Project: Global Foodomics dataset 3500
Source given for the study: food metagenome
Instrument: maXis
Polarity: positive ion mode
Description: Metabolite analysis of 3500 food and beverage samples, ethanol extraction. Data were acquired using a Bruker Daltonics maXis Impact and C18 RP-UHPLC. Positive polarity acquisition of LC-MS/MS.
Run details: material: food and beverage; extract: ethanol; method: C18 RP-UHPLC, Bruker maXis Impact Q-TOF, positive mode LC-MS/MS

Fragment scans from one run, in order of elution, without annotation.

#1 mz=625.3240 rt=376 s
393.9701; 2%
455.9893; 3%
475.9957; 3%
477.9888; 4%
540.0066; 12%
541.0092; 2%
558.0172; 4%
622.0289; 100%
623.0317; 24%

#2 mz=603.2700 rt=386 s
112.0763; 13%
135.0399; 6%
149.0252; 4%
171.0432; 5%
175.0400; 9%
201.0546; 56%
202.0568; 15%
217.0470; 8%
218.0554; 3%
241.0488; 11%
242.0504; 3%
272.1353; 6%
284.1274; 100%
285.1301; 19%
286.1408; 11%
302.1387; 41%
303.1388; 5%
312.1241; 7%
326.1409; 7%
415.0770; 4%
430.1665; 4%
472.1710; 3%
500.1706; 7%
557.2663; 4%
603.2734; 11%

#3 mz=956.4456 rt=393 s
334.1414; 100%
335.1446; 21%
336.1542; 6%
352.1516; 12%
353.1550; 3%
645.2935; 2%

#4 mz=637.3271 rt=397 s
98.0610; 3%
112.0765; 18%
131.0495; 4%
161.0601; 8%
164.1071; 4%
165.1150; 17%
166.1188; 2%
169.0650; 5%
197.0599; 3%
199.0755; 5%
227.0702; 39%
228.0735; 6%
312.1595; 69%
313.1630; 15%
326.1752; 100%
327.1785; 22%
328.1814; 3%

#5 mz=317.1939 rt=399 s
86.0980; 4%
112.0766; 11%
135.0443; 100%
136.0478; 10%
149.0598; 3%
154.1234; 3%
159.0809; 3%
168.1384; 6%
183.0806; 3%
187.0754; 5%
189.0909; 2%
194.1540; 8%
201.0911; 2%
213.0909; 5%
231.1018; 3%
317.1939; 3%

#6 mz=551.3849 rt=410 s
131.0498; 12%
132.0541; 2%
161.0614; 20%
167.1310; 7%
187.0706; 2%
201.0538; 4%
224.2012; 100%
225.2050; 17%
328.1909; 45%
329.1945; 10%
330.1993; 2%

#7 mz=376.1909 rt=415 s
72.0825; 3%
98.0613; 7%
131.0532; 2%
135.0441; 93%
136.0493; 10%
140.1085; 3%
145.0638; 3%
208.1686; 13%
209.1737; 2%
330.2066; 100%
331.2099; 25%
332.2157; 3%

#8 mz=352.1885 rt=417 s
135.0437; 11%
232.1693; 5%
255.1378; 5%
352.1870; 100%

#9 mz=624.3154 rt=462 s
475.9943; 2%
477.9898; 4%
540.0054; 10%
558.0165; 4%
622.0285; 100%

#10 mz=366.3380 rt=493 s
83.0881; 4%
86.0975; 12%
95.0906; 4%
109.1049; 4%
112.0772; 7%
123.1162; 4%
135.1199; 4%
348.3273; 100%
349.3276; 28%
366.3354; 74%

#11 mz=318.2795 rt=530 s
93.0746; 5%
112.0773; 9%
135.0450; 10%
138.0929; 14%
152.1039; 4%
203.0460; 4%
318.2792; 100%

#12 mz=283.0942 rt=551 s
112.0784; 6%
115.0557; 23%
135.0447; 24%
143.0475; 15%
159.0461; 7%
171.0413; 12%
173.0594; 17%
201.0541; 100%
202.0608; 7%

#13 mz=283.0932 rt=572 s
112.0725; 6%
115.0553; 25%
135.0440; 30%
143.0507; 31%
151.0984; 8%
159.0456; 12%
171.0444; 31%
173.0615; 9%
201.0546; 100%
202.0594; 5%
228.8921; 6%
230.8679; 6%
246.9090; 4%
283.0947; 4%

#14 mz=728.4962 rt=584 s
117.0907; 5%
267.2742; 5%
447.2888; 6%
603.5256; 12%
728.4960; 100%

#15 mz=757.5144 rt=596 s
184.0762; 9%
447.2955; 3%
505.3336; 4%
563.3788; 3%
621.4164; 4%
631.5599; 3%
755.4444; 3%
757.5192; 100%

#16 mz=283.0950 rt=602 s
115.0543; 26%
135.0441; 30%
143.0489; 23%
151.0994; 4%
159.0439; 4%
171.0443; 20%
173.0629; 13%
201.0549; 100%
202.0560; 7%
210.8852; 8%
220.8741; 5%
228.8931; 11%
230.8764; 4%
233.8950; 6%
256.8841; 4%

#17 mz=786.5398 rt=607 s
157.1059; 3%
184.0739; 6%
284.8164; 3%
389.2514; 5%
563.3852; 4%
603.5455; 3%
622.4227; 2%
679.4602; 3%
737.4990; 3%
786.5374; 100%

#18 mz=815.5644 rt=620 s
117.0937; 2%
157.1040; 4%
175.1361; 2%
184.0747; 2%
186.1241; 3%
273.1949; 2%
284.8116; 2%
389.2494; 2%
390.2539; 2%
447.2840; 2%
505.3358; 3%
563.3683; 3%
621.4138; 3%
679.4542; 2%
737.5066; 2%
815.5591; 100%

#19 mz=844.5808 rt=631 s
117.0915; 5%
175.1343; 4%
184.0759; 3%
186.1214; 2%
389.2518; 7%
448.2930; 3%
505.3234; 3%
564.3852; 3%
621.4172; 4%
679.4598; 6%
737.5128; 3%
844.5807; 100%

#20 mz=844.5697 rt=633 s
115.0779; 4%
117.0938; 4%
157.1010; 3%
186.1202; 2%
389.2551; 4%
447.2927; 3%
448.3029; 3%
505.3373; 5%
564.3807; 2%
621.4155; 5%
679.4622; 4%
844.5803; 100%

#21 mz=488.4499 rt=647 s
121.0656; 100%
122.0727; 5%
138.0900; 14%
488.4487; 27%

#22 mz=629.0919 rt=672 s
389.2590; 5%
400.7655; 3%
409.7649; 4%
438.2945; 3%
438.7923; 4%
447.2857; 4%
505.3297; 3%
621.4277; 4%
629.0932; 100%

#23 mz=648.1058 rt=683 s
313.1979; 4%
380.2438; 4%
438.2839; 4%
447.2941; 6%
487.3182; 4%
505.3363; 6%
563.3848; 5%
621.4178; 4%
648.1052; 100%

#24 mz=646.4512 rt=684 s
438.2823; 100%

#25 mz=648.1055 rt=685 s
389.2508; 6%
409.2630; 6%
438.2779; 4%
447.2888; 3%
467.8109; 3%
496.3302; 3%
648.1038; 100%

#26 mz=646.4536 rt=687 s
331.2163; 71%
394.2406; 70%
409.2654; 72%
438.2849; 82%
447.2945; 100%
467.3093; 87%
505.3305; 93%
510.3186; 68%
554.3694; 83%

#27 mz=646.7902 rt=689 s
409.2691; 67%
438.2890; 83%
467.3100; 100%
467.8083; 59%
505.3344; 66%
554.8846; 51%
632.0949; 54%

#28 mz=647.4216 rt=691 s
87.0483; 10%
389.2504; 11%
506.3435; 8%
621.4257; 9%
632.4276; 11%
647.4244; 100%

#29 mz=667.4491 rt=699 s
423.2614; 4%
447.2955; 7%
452.2910; 4%
475.2894; 4%
563.3682; 5%
621.4398; 4%
651.4304; 8%
651.7650; 7%
667.4467; 100%

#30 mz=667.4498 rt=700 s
389.2539; 4%
409.2647; 3%
409.7722; 3%
417.2462; 3%
423.2648; 5%
438.2846; 3%
447.2843; 3%
481.3025; 5%
510.8336; 3%
563.3654; 4%
597.3837; 3%
649.4005; 3%
651.4332; 4%
651.7576; 6%
652.1182; 3%
664.4561; 3%
667.4496; 100%

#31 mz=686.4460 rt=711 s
184.9777; 4%
200.1240; 7%
417.2466; 6%
423.2796; 7%
475.2827; 6%
481.3004; 5%
481.8047; 6%
670.7981; 5%
683.4385; 5%
686.4473; 100%

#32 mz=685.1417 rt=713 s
423.2654; 99%
475.2818; 80%
481.3027; 57%
649.4146; 66%
670.7804; 79%
671.1256; 100%
683.4108; 64%
683.4473; 52%

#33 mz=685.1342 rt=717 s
417.2465; 30%
423.2605; 43%
452.2856; 73%
475.2870; 100%
496.3189; 31%
670.7861; 46%
671.4458; 67%
679.4772; 44%
683.4333; 34%

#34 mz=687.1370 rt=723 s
186.1221; 4%
313.2010; 3%
389.2504; 3%
409.2735; 3%
438.2917; 5%
438.7868; 4%
467.2961; 2%
496.3350; 2%
496.8246; 3%
505.3254; 3%
563.3819; 4%
679.4619; 4%
685.4366; 14%
687.1359; 100%

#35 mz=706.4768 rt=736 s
409.2684; 5%
423.2596; 6%
438.2873; 5%
481.3080; 5%
690.1323; 7%
690.4661; 10%
690.7950; 5%
706.4820; 100%
